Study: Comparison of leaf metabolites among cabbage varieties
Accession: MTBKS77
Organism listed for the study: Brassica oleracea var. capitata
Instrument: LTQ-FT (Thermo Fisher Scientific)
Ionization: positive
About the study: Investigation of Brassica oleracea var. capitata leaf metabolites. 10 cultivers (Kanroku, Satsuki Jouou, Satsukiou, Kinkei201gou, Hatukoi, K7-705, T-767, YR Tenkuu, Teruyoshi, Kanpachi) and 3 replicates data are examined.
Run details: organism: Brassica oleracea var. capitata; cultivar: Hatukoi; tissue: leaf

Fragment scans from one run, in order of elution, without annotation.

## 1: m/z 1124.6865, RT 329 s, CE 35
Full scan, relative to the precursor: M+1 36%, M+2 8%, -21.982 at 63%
VS, 70-100%: 1066.6473. S, 30-70%: 1065.6543. M, 10-30%: 1105.8611 1106.7832. W, 0-10%: 864.6047 994.5265 995.6669 1038.6251 1096.6332.

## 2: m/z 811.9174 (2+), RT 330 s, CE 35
VS, 70-100%: 737.0588. S, 30-70%: 680.2748. M, 10-30%: 666.2590 681.0154 736.3547 788.5816 1165.5931. W, 0-10%: 308.2724 667.0118 722.8070 723.5541 728.1692 737.9881 793.6500 794.5411 802.3633 995.4836 1065.4358 1066.4592 1067.5837 1164.6035 1166.5614 1221.6968 1222.5715 1223.6052.

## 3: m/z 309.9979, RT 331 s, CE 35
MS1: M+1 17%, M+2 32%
VS, 70-100%: 281.9816. S, 30-70%: 244.0223 246.0832 267.9612. M, 10-30%: 202.0026 203.9568. W, 0-10%: 175.0639 177.1443 180.2209 208.1495 209.1796 210.0232 211.0305 239.9452 247.1136.

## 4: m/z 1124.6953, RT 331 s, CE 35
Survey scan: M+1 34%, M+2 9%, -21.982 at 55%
VS, 70-100%: 1066.6794. M, 10-30%: 1065.6466 1106.5774. W, 0-10%: 995.6196 1038.6360 1067.6241 1096.7009 1105.4741.

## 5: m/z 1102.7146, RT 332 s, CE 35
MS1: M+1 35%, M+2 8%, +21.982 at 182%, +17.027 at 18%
VS, 70-100%: 665.2687. S, 30-70%: 666.3252. M, 10-30%: 485.3123 486.2630 647.3248 648.3524 892.4729 1044.3082 1083.6086 1084.6549. W, 0-10%: 339.1735 340.2131 357.2609 372.2261 391.1545 504.2802 536.1235 598.2086 599.4501 607.2317 608.4603 632.3503 633.3458 745.1263 834.3910 859.3296 874.6852 875.7875 891.4042 893.3860 970.5701 971.6650 988.6533 989.4628 1043.3900 1074.5491.

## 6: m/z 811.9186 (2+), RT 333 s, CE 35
VS, 70-100%: 737.0541. S, 30-70%: 680.2779. M, 10-30%: 666.2354 681.0463 722.9038 736.3672 788.5750 1165.5452. W, 0-10%: 667.0211 723.6616 727.8320 728.5815 737.9495 789.4419 793.6808 794.5103 801.9347 802.5818 995.4902 1065.5098 1066.5151 1164.5439 1166.5323 1221.5944 1222.6091 1223.6161.

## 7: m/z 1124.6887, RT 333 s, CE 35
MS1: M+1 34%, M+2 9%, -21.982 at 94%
VS, 70-100%: 1065.6919 1066.6576. M, 10-30%: 1105.6912 1106.6505. W, 0-10%: 863.5623 994.6033 995.5850 1037.7213 1038.6826 1095.6099 1096.7732.

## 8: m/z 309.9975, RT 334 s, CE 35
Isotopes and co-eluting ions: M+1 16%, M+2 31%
VS, 70-100%: 281.9724. S, 30-70%: 244.1507 246.0580 267.9312. M, 10-30%: 204.1091. W, 0-10%: 175.0813 177.0261 202.0790 208.1029 209.1015 239.9786 245.2676 247.1096.

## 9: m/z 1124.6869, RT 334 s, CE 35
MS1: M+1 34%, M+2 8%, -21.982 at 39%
VS, 70-100%: 1065.6093 1066.6088. M, 10-30%: 1105.6613 1106.6375. W, 0-10%: 863.4803 994.5564 995.6851 1037.6794 1038.6995 1095.6816 1096.5935.

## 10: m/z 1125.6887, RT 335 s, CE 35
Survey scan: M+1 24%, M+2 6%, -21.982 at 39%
VS, 70-100%: 1066.8013 1067.6736. S, 30-70%: 1107.6926. M, 10-30%: 1066.0671 1106.6748. W, 0-10%: 864.4796 995.6155 996.5894 1038.7122 1039.6057 1096.7483 1097.6606.

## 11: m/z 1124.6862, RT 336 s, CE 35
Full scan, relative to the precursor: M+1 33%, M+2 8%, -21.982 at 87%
VS, 70-100%: 1065.6277 1066.6152. M, 10-30%: 1105.7028 1106.6379. W, 0-10%: 994.6216 995.6338 1037.6798 1038.6970 1095.6962 1096.7130.

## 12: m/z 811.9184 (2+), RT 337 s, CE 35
VS, 70-100%: 736.7432 737.5380. S, 30-70%: 680.1865 680.9426. M, 10-30%: 666.5200 723.3824 788.6901 793.8099 1164.6729 1165.5940 1166.5698. W, 0-10%: 308.2776 421.2953 456.2837 538.3309 667.5179 722.7598 724.0688 727.9814 728.6885 780.1765 789.4954 794.4926 795.2701 801.8727 802.4887 994.2747 995.3636 996.5324 1065.5667 1066.6647 1067.6216 1167.6571 1221.5283 1222.5859 1223.5928.

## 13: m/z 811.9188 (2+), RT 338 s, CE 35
VS, 70-100%: 736.8588. S, 30-70%: 680.2532 737.5633. M, 10-30%: 666.5103 681.0456 722.8587 788.5645 793.6943 1165.5798. W, 0-10%: 308.2631 665.8032 723.6702 727.9564 728.5967 789.4974 794.3995 795.1009 802.1412 994.3799 995.4997 1065.4844 1066.4852 1067.5728 1164.4829 1166.6132 1221.6155 1222.5896 1223.6300.

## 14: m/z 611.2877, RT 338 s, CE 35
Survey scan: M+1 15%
VS, 70-100%: 398.2525 449.2227. S, 30-70%: 397.2536 399.2413 448.2203 450.1677. M, 10-30%: 195.0445 366.2271 437.2464 578.2050 579.2761. W, 0-10%: 174.2011 196.1729 236.1207 237.1120 365.2936 367.3076 368.2407 369.1939 370.2590 436.3831 438.2543 592.3918 593.3542.

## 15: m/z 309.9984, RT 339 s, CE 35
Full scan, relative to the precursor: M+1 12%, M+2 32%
VS, 70-100%: 282.0177. S, 30-70%: 244.0381 246.0306 267.8877. M, 10-30%: 203.9892. W, 0-10%: 175.0471 177.1118 202.0777 208.1639 209.0436 240.0331 245.0184 247.0494.

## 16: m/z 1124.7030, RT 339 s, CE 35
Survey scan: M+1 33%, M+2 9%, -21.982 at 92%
VS, 70-100%: 1066.6276. S, 30-70%: 1065.6075. M, 10-30%: 1105.7982 1106.6897. W, 0-10%: 994.5331 995.6494 1037.8134 1038.6660 1067.6342 1096.7003.

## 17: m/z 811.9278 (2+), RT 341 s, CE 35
VS, 70-100%: 680.5248 736.7590 737.4727. M, 10-30%: 666.2062 681.4653 722.8107 723.5473 788.2985 789.0030 1066.4552 1165.5911 1166.5640. W, 0-10%: 308.2707 421.2236 456.1861 538.3395 539.5215 666.8719 728.1855 729.1418 780.2234 793.6909 794.4871 802.2559 802.9564 994.4429 995.4343 996.4311 1065.5359 1067.4821 1164.6161 1167.5704 1221.6675 1222.6050 1223.5889.

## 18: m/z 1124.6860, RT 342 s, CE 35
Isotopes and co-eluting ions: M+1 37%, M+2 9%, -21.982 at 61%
VS, 70-100%: 1065.6505 1066.6367. M, 10-30%: 1105.6984 1106.6683. W, 0-10%: 863.5305 994.6042 995.6427 1037.6570 1038.6536 1095.6288 1096.6755.

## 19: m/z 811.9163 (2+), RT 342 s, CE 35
VS, 70-100%: 736.7636. S, 30-70%: 680.2381 737.5333. M, 10-30%: 666.6027 681.0061 723.0421 788.5942 1165.5924. W, 0-10%: 308.2883 456.2667 665.7656 667.4339 723.9287 727.7872 728.6037 789.5489 793.2566 794.1448 802.2307 994.4968 995.5314 1065.5029 1066.4950 1067.4766 1164.6378 1166.5675 1221.5618 1222.6138 1223.6099.

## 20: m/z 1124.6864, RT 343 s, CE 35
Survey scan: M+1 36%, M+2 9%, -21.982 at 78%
VS, 70-100%: 1065.6716 1066.6278. M, 10-30%: 1105.7052 1106.6255. W, 0-10%: 863.5138 994.5872 995.5896 1037.6042 1038.6019 1095.6372 1096.6827.

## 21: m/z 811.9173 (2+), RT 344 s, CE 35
VS, 70-100%: 736.7959. S, 30-70%: 680.2896 737.4487. M, 10-30%: 681.0020 722.8292 788.5671 1066.5923 1164.6295 1165.6011 1166.5649. W, 0-10%: 308.2331 666.2713 666.9981 723.6882 727.7640 728.6035 738.0834 780.4744 789.4132 793.2766 794.1677 802.2310 994.4374 995.4790 1065.4890 1067.5142 1221.6565 1222.6532 1223.6558 1359.8168.

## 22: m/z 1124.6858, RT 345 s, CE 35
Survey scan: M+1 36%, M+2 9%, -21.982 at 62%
VS, 70-100%: 1066.6530. S, 30-70%: 1065.6561. M, 10-30%: 1105.6356 1106.6344. W, 0-10%: 994.5691 995.5488 1037.7170 1038.7383 1062.6716 1067.6450 1095.5228 1096.6030.

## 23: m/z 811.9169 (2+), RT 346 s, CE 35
VS, 70-100%: 737.0215. S, 30-70%: 680.2482. M, 10-30%: 681.0691 723.0451 788.4842 1165.6039. W, 0-10%: 666.2154 666.9001 727.8699 728.6700 737.9801 789.0938 793.7630 794.5135 801.8885 802.6182 995.5589 1065.5016 1066.5098 1067.5649 1164.6250 1166.6052 1222.6440 1223.6100.

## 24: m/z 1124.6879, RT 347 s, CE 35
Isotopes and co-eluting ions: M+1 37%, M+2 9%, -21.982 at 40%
VS, 70-100%: 1065.6707 1066.6284. M, 10-30%: 1105.6653 1106.6434. W, 0-10%: 863.5105 994.5745 995.6578 1037.6908 1038.7122 1095.6193 1096.7158.

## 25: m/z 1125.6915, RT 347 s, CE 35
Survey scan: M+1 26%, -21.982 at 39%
VS, 70-100%: 1066.5907. S, 30-70%: 1067.6552. M, 10-30%: 1106.6333 1107.6536. W, 0-10%: 995.6606 996.7178 1038.7091 1039.7666 1096.5747 1097.6431.

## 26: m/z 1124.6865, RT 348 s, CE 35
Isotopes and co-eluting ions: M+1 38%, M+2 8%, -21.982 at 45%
VS, 70-100%: 1065.6300 1066.6588. M, 10-30%: 1105.6809 1106.6694. W, 0-10%: 863.6567 994.5645 995.6191 1037.6495 1038.6614 1095.6433 1096.6530.

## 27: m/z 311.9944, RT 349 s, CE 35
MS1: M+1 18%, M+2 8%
VS, 70-100%: 284.0386. S, 30-70%: 246.1088 248.0551 269.9491. M, 10-30%: 204.0518 247.1180 283.2288. W, 0-10%: 177.0778 179.0607 205.0583 206.0330 208.0539 209.0857 210.0474 211.0619 218.1027 241.9352 249.0639 269.0496 282.0925.

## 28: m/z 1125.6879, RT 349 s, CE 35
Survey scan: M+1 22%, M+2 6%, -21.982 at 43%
VS, 70-100%: 1066.6858 1067.6490. M, 10-30%: 1065.9563 1106.5815 1107.6389. W, 0-10%: 864.4644 995.6139 996.6226 1038.6836 1039.6658 1096.6348 1097.6824.

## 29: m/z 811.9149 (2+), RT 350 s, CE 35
VS, 70-100%: 736.8170. S, 30-70%: 680.2762 737.5222. M, 10-30%: 666.1622 681.0230 723.0220 788.5636 793.7021 1165.6046. W, 0-10%: 308.2481 667.0163 727.7280 728.6006 789.4996 794.5930 802.2012 994.3990 995.4456 1065.4312 1066.5159 1067.5173 1164.6250 1166.5461 1221.5873 1222.5881 1223.5483.

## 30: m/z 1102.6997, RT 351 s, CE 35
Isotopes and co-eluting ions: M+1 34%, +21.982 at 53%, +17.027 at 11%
VS, 70-100%: 665.2626 666.2520. S, 30-70%: 647.1846 1084.6154. M, 10-30%: 485.2523 486.2198 648.1755 892.4198 1043.3920 1044.4601 1083.5819. W, 0-10%: 339.1687 372.3827 391.1122 487.1140 504.2670 505.3021 514.2928 515.3873 598.3787 599.2572 607.3121 608.3417 633.2420 637.2334 745.4860 746.4323 834.0166 858.9529 874.6003 875.9412 891.3884 893.4333 971.4701 989.3625 1074.6511.

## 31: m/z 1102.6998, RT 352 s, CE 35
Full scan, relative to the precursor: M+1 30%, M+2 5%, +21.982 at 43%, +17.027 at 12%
VS, 70-100%: 665.2528. M, 10-30%: 485.2502 486.2150 607.3088 647.2792 666.2688 892.3444 1043.3198 1083.5970 1084.5854. W, 0-10%: 339.1209 391.3154 504.2047 514.2718 536.2765 598.3501 608.4797 632.2764 648.4022 730.3224 745.3643 746.3651 834.2831 874.3761 875.3876 891.4010 893.3491 970.4716 971.3837 988.4365 1044.4535 1073.5485.

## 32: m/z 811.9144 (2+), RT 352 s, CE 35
VS, 70-100%: 736.7850. S, 30-70%: 680.2458 737.5121. M, 10-30%: 681.0585 722.9831 788.5208 1165.5972. W, 0-10%: 308.2722 665.9624 666.5848 667.4120 727.9111 728.6605 789.4280 793.6162 794.4619 802.2465 994.4107 995.4351 1065.5220 1066.5364 1067.5315 1164.6489 1166.6138 1221.6481 1222.5996 1223.5444 1359.6010.

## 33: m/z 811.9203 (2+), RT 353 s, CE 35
VS, 70-100%: 737.1967. S, 30-70%: 680.2649. M, 10-30%: 666.2529 681.0255 723.0141 736.5833 788.3467 789.0512 1165.5668. W, 0-10%: 308.1442 667.1103 728.0209 793.3212 793.9899 802.2789 995.3796 1065.4542 1066.4636 1067.5007 1164.5437 1166.5535 1167.5580 1221.5829 1222.5959 1223.6274.

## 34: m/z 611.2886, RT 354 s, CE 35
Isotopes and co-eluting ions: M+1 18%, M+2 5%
VS, 70-100%: 398.2448 449.1945. S, 30-70%: 397.2493 448.2272. M, 10-30%: 195.0891 366.2727 369.2269 399.2534 437.2077 450.2283 578.3099. W, 0-10%: 174.2039 196.1733 236.2242 237.2069 337.2020 365.2427 367.2551 368.1703 381.3102 435.2326 436.2952 438.2761 577.6586 579.3614 592.2546 593.2063.

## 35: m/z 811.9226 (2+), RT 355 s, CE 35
VS, 70-100%: 737.0263. S, 30-70%: 680.2320. M, 10-30%: 666.3171 680.8353 736.3416 737.9428 788.4169 1165.5237. W, 0-10%: 667.0314 681.4731 722.7956 723.4667 728.1506 789.1957 793.2759 793.9059 794.5854 802.1962 994.5217 995.4970 1065.4424 1066.5039 1067.4917 1164.4817 1166.5776 1221.7965 1222.6205 1223.5380 1359.6571.

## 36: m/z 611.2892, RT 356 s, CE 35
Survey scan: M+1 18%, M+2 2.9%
VS, 70-100%: 398.2629 449.2434. S, 30-70%: 397.2579 448.2892 578.2902. M, 10-30%: 195.0413 366.2024 399.3188 437.2153 450.2814. W, 0-10%: 174.1617 175.2140 196.0937 224.1655 236.1557 237.1038 365.2263 367.2081 368.1761 369.1808 434.4238 435.2299 436.2250 438.2788 579.2294 592.2479 593.2812.

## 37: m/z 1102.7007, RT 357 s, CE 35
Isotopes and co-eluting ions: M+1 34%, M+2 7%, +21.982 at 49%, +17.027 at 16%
VS, 70-100%: 665.3178. S, 30-70%: 647.2851 666.3267. M, 10-30%: 485.3099 486.2711 607.3021 892.4181 1043.4744 1083.5830 1084.6420. W, 0-10%: 339.1480 372.2697 391.3017 504.3660 514.2076 536.2516 598.2744 608.3236 632.2429 648.2534 745.3186 834.3702 875.4315 891.3673 970.4603 971.4921 988.5164 989.4600 1044.5303 1073.6191.

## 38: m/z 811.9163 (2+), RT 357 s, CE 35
VS, 70-100%: 737.0832. S, 30-70%: 680.2430. M, 10-30%: 681.0307 736.3714 788.5460 1165.5708. W, 0-10%: 308.1561 665.9767 666.5877 671.6452 722.8450 723.5710 727.9077 728.6711 789.4920 793.7321 794.5482 802.2305 994.4511 995.4283 1065.4465 1066.5051 1164.5475 1166.5234 1221.5916 1222.5562 1223.6060.

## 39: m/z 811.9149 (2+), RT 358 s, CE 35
VS, 70-100%: 736.9986. S, 30-70%: 680.4335. M, 10-30%: 788.5891 1165.6372. W, 0-10%: 666.2711 667.1243 681.4465 722.7863 723.4622 728.2066 738.0096 793.6846 794.5400 802.2625 995.4568 1065.5532 1066.4752 1164.7123 1166.6296 1221.6769 1222.5684 1223.5950.

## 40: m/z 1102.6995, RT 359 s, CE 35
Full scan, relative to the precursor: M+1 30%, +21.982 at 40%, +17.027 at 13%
VS, 70-100%: 665.2691. S, 30-70%: 647.1909 666.2570. M, 10-30%: 485.3139 486.3090 607.2265 648.3533 892.3962 1043.3726 1044.3837 1083.6030 1084.6552. W, 0-10%: 339.3683 391.3159 504.3083 514.2258 598.3074 608.3192 619.3598 632.3635 637.4250 745.5124 834.3285 891.3031 970.4427 971.5503 988.4344 989.3684 1073.5493 1074.5220.
